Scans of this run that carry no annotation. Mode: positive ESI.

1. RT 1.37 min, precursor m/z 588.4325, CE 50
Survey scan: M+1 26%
228.417: 100; 228.469: 19
228.160: 17; 64.199: 16
124.330: 15; 228.359: 15
129.422: 14; 76.846: 14

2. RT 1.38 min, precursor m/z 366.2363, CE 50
366.239: 100; 267.169: 83
154.084: 45; 358.842: 43
270.252: 33; 98.052: 33
71.931: 29

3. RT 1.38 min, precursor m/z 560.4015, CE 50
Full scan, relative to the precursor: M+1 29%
228.417: 100; 64.235: 6
304.010: 6; 65.757: 5

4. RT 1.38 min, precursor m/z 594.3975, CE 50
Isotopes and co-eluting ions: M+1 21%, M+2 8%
591.141: 100; 498.098: 83
74.040: 80; 69.879: 77

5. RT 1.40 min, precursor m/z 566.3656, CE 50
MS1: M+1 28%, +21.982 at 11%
228.417: 100; 100.188: 16
267.873: 15; 253.710: 15
241.613: 14; 163.036: 14
74.522: 14; 386.973: 13
140.543: 12

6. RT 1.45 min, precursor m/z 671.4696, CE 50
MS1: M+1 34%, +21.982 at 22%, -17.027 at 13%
228.407: 100; 228.439: 31
142.210: 17; 662.410: 16
163.007: 12; 86.096: 12
119.645: 12; 100.189: 12
82.738: 12; 111.338: 11
75.242: 11

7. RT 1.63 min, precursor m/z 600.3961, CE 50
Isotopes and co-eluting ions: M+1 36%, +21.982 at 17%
86.096: 100; 98.060: 37
210.140: 30; 70.065: 29

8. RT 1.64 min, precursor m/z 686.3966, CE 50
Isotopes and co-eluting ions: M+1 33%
86.096: 100; 676.527: 47
191.237: 47; 631.530: 47
303.026: 44; 342.380: 43

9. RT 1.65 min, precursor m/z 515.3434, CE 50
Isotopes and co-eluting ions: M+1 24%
86.097: 100; 70.065: 94
257.186: 58; 98.096: 51
72.080: 47; 69.070: 38

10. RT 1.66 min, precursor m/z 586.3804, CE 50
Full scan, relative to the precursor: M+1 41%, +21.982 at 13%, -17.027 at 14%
86.096: 100; 70.065: 54
79.036: 25; 226.959: 23

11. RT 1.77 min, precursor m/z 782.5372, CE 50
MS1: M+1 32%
183.149: 100; 86.096: 73
211.144: 45; 229.155: 13
437.321: 13; 117.037: 13
314.954: 12; 521.025: 11

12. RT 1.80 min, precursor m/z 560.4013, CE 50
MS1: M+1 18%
228.402: 100; 228.447: 70
213.474: 30; 135.784: 23
76.857: 22; 320.796: 22
66.602: 22; 365.790: 21

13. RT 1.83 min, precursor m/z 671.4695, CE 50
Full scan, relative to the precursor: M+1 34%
86.097: 100; 169.134: 82
72.081: 45; 183.148: 42
197.129: 38; 166.206: 36
331.766: 33; 513.137: 31
74.061: 30; 390.774: 30

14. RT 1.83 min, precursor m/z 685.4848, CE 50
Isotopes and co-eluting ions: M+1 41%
183.149: 100; 86.097: 85
336.907: 42; 230.837: 37
84.080: 35

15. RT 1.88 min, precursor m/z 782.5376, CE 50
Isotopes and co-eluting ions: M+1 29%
183.149: 100; 229.154: 80
86.096: 63; 211.144: 29
595.906: 13

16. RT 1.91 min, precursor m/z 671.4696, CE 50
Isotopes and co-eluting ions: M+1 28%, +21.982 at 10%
169.133: 100; 86.096: 94
183.150: 56; 72.081: 51
197.128: 43; 539.379: 36
533.922: 33; 71.880: 32

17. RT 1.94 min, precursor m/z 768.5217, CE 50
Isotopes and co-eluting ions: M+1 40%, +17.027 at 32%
229.156: 100; 183.149: 62
169.134: 42; 86.096: 29
197.129: 27

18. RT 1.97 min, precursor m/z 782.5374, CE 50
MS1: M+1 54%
229.155: 100; 183.149: 95
86.096: 69; 211.144: 26
232.753: 11; 474.170: 10
200.010: 10

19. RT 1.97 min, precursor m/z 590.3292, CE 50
400.124: 100; 70.065: 94
177.194: 78; 275.296: 70

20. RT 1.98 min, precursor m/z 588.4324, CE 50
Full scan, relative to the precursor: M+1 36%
228.425: 100; 86.096: 55
70.065: 55; 63.306: 29
71.847: 29; 135.578: 28
86.568: 28; 130.079: 27
122.639: 27

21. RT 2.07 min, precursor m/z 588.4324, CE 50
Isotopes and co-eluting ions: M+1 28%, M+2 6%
86.097: 100; 70.065: 95
411.768: 87; 518.085: 83
412.143: 73

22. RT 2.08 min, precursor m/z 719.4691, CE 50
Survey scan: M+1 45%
120.081: 100; 86.097: 67
217.134: 62; 279.173: 41
219.168: 31; 662.936: 31
194.930: 29

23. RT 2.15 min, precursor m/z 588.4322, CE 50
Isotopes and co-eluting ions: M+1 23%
86.096: 100; 70.065: 91
576.169: 60; 90.949: 43

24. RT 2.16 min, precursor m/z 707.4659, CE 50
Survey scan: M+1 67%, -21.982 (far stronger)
364.220: 100; 366.235: 38
251.138: 33; 86.096: 16
154.084: 14; 629.629: 8
642.407: 8

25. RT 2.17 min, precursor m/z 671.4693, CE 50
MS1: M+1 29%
86.096: 100; 183.151: 64
169.133: 58; 72.081: 57
508.810: 46; 197.128: 46
95.000: 46; 628.811: 39
179.827: 38; 291.362: 37
94.992: 36

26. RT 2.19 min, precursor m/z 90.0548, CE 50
44.049: 100; 90.056: 7

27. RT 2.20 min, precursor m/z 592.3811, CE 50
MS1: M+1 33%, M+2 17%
228.418: 100; 246.402: 14
263.866: 11; 306.243: 11
399.668: 10

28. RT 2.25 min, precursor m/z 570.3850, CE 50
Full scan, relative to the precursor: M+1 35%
86.097: 100; 70.065: 79
110.071: 64; 115.974: 35
524.856: 32

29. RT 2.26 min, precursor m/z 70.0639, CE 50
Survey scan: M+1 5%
70.065: 100; 43.054: 1
68.049: 1

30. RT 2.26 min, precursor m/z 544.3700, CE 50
70.065: 100; 86.097: 51
180.977: 35; 71.021: 35
107.973: 35

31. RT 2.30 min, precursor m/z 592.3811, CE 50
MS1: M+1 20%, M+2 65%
228.402: 100; 228.434: 82
70.065: 33; 331.638: 28
97.737: 28

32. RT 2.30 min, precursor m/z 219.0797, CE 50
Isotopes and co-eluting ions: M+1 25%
120.081: 100; 72.081: 43
155.081: 25; 99.056: 12
74.060: 11; 127.087: 8
55.054: 8; 86.096: 8
60.044: 7; 103.054: 7
84.044: 7; 56.050: 5
133.075: 4; 93.070: 4
180.230: 3; 175.080: 3

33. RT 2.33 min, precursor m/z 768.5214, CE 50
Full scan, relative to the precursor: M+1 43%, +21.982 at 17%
215.139: 100; 183.150: 98
86.096: 73; 211.142: 51
104.989: 27; 111.888: 25

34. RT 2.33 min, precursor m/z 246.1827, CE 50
86.096: 100; 87.100: 63
69.070: 4; 70.073: 3
132.102: 2

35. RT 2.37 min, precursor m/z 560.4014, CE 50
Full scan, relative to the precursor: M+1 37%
70.065: 100; 72.081: 69
496.352: 51; 526.147: 46

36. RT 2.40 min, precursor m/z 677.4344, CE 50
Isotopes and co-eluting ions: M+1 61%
568.770: 100; 97.012: 91
354.192: 84; 195.855: 80
110.965: 74

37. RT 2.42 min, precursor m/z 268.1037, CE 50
136.062: 100; 110.071: 21
57.070: 8; 156.077: 6

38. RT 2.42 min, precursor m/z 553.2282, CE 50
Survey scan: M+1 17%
120.081: 100; 70.065: 90
166.087: 41; 84.044: 40
101.073: 31; 545.727: 31
103.935: 31; 150.896: 29

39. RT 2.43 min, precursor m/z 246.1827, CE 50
86.096: 100; 87.100: 66
69.070: 2

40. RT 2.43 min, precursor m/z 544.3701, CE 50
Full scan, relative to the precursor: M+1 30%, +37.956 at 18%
70.065: 100; 86.097: 73
228.428: 48; 100.949: 24
108.397: 21; 79.613: 21
106.440: 20; 60.314: 20

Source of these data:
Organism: Escherichia coli
MS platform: Thermo Orbitrap Exploris 240
Material: culture supernatant
Time: 4 h
Dose: 4x MIC
Strain: clinical isolate
Data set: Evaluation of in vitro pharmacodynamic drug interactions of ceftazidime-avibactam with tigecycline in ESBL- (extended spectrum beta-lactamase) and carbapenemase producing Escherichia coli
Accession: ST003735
